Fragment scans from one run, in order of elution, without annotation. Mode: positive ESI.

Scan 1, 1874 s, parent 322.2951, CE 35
148.9976	27
156.1680	16
193.1243	14
209.0477	18
248.9457	16
251.1405	32
259.2720	27
265.2809	20
268.2370	33
274.9128	16
275.9406	17
277.0585	65
279.7462	25
280.8564	62
282.0610	68
285.1817	13
287.1556	56
303.2061	46
303.9155	32
304.9425	100
313.8123	13
314.7141	18

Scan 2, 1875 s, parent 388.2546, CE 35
371.1331	100
372.2242	18

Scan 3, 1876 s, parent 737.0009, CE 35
242.1688	24
278.8951	58
403.1590	12
538.6440	13
543.2580	36
543.9069	39
550.2393	59
574.4784	43
579.6197	30
609.0453	40
622.7473	35
628.1774	38
652.7340	21
658.0502	15
673.6523	61
676.8041	43
689.6579	54
690.6115	100
695.7652	39
720.0166	41
723.4470	25

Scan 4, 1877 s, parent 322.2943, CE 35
190.9854	57
221.1951	23
249.1834	30
259.2303	43
267.7770	66
275.1292	51
276.2017	40
277.0741	91
279.0606	35
279.9375	82
280.9879	75
282.1433	50
285.0637	20
287.1251	81
293.0923	49
300.1631	15
300.9921	55
303.1460	100
304.2621	61
305.1537	81
307.0389	17
312.1719	23

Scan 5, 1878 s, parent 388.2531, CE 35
371.1818	100
372.2729	15

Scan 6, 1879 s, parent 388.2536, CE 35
371.1549	100
372.1742	13

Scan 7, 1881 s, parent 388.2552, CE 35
371.1951	100
372.2095	16

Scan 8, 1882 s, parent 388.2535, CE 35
371.1382	100
372.2305	13

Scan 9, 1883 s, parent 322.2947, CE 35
190.8155	50
191.8485	14
209.0176	22
212.2254	11
228.7923	14
249.1187	30
268.2046	89
274.9962	33
276.1812	19
277.2058	100
280.0484	32
281.0851	72
282.0472	44
282.7043	11
285.3297	13
286.9178	61
300.2149	19
301.0062	14
303.1295	98
304.0777	67
305.1067	62
314.9764	30

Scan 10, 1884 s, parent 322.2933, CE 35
149.1382	15
159.0909	15
191.1890	27
204.9359	15
248.9131	31
251.2711	21
258.3139	21
263.0966	13
268.1285	90
275.0117	22
276.2070	74
277.2587	86
280.0577	100
280.9269	64
281.8344	51
287.2027	66
297.9822	13
298.9586	23
300.0886	22
303.2802	75
304.7106	71
305.3648	41

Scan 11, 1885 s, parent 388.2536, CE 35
371.1757	100
372.2445	13

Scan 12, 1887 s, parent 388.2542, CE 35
371.1517	100
372.2040	12

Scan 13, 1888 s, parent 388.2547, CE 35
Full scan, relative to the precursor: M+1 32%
371.2083	100
372.2520	13

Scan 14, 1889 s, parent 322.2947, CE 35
148.9953	21
205.2637	27
248.9526	17
269.0793	35
275.0399	53
277.1981	87
279.3094	17
280.1984	44
281.1207	89
282.1401	57
282.7586	33
285.0457	26
287.0620	31
292.8818	15
297.9301	33
298.8301	20
300.2492	20
301.1356	14
303.1723	43
304.1655	53
305.0189	100
307.2762	14

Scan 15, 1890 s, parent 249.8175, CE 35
100.9728	6
114.9911	35
116.9982	13
172.9847	100
174.0496	9
175.0149	7
231.0118	5

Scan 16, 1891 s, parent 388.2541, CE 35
371.1611	100
372.1423	13

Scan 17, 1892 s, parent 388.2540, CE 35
371.1421	100
372.2335	12

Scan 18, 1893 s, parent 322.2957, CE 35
149.0743	12
205.0263	7
235.1788	9
249.1142	17
266.1363	7
267.1617	8
268.1371	73
269.1220	8
275.0593	33
276.2417	16
277.1171	100
278.0010	7
278.9730	10
279.9235	47
280.8826	55
282.0472	38
285.0658	21
287.1035	27
303.1555	31
303.8968	17
304.9696	28
307.1590	6

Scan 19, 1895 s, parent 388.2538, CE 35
371.1447	100
372.1887	15

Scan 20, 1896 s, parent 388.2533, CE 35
371.1736	100
372.1689	15

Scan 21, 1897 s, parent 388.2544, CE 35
371.1679	100
372.2709	14

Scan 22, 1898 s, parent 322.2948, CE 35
149.1701	13
187.0363	16
208.9634	17
257.8365	24
266.2970	28
268.2750	80
270.2061	15
274.8825	28
276.0251	21
277.0501	96
278.2197	12
279.3340	24
280.1640	53
280.9921	100
281.9749	57
284.8499	13
287.2198	45
288.0779	14
303.3603	58
304.2230	34
305.0365	64
308.2742	13

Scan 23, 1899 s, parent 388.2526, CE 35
371.1649	100
372.1661	13

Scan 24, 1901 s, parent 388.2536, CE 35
371.1736	100
372.1519	13

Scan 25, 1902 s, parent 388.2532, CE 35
371.1620	100
372.1818	14

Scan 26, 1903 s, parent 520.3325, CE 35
503.1406	100
504.1626	21

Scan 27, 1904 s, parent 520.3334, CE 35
281.1102	4
503.2241	100
504.2699	22

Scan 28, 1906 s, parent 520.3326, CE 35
503.1633	100
504.2495	22

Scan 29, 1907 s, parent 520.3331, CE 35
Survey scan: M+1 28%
503.1446	100
504.2092	20

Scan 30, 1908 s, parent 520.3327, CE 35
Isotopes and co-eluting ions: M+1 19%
503.2064	100
504.1414	23

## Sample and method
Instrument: LTQ-FT (Thermo Fisher Scientific)
Sample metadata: blank or medium control
Study: Lotus japonicus flower metabolite analysis
